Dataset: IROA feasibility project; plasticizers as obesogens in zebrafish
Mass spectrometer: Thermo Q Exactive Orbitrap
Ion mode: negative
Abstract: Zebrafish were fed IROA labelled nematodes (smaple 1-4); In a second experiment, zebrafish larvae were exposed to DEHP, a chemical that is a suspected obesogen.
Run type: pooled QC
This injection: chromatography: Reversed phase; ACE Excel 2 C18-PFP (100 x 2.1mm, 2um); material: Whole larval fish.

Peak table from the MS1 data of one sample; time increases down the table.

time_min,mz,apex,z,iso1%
1.70,197.940,1.8e4,-,-
1.70,196.941,1.9e4,-,-
1.71,286.934,2.0e4,-,-
1.71,330.922,1.8e4,-,-
1.72,390.037,1.7e4,-,-
1.72,440.884,1.5e4,-,-
1.73,391.032,7.3e4,-,-
1.74,308.914,1.8e4,-,-
1.75,117.018,1.7e4,-,-
1.76,246.970,2.3e4,-,-
1.76,176.961,3.4e4,-,-
1.76,184.970,1.8e4,-,-
1.77,196.022,1.7e4,-,-
1.79,170.921,1.5e4,-,-
1.79,92.007,8.6e4,-,-
1.79,322.971,3.0e4,-,-
1.80,93.008,3.4e4,-,-
1.80,293.997,2.0e4,-,-
1.80,324.979,1.0e5,-,-
1.80,294.993,7.1e4,-,-
1.80,248.979,5.2e4,-,-
1.80,414.975,5.1e4,-,-
1.80,342.960,3.0e4,-,-
1.80,318.962,1.3e5,-,-
1.80,280.989,1.3e5,-,-
1.80,309.017,8.1e4,-,-
1.80,290.946,3.8e4,-,-
1.80,265.026,2.8e4,-,-
1.80,250.975,2.4e4,-,-
1.81,216.020,4.1e4,-,-
1.81,252.948,6.0e4,-,-
1.81,442.977,5.8e4,-,-
1.81,330.991,5.8e4,-,-
1.81,324.932,5.6e4,-,-
1.81,421.998,3.6e4,-,-
1.81,334.936,2.6e4,-,-
1.81,510.989,8.5e4,-,-
1.82,100.988,1.1e5,-,-
1.82,89.011,1.0e5,-,-
1.83,641.022,8.8e4,-,-
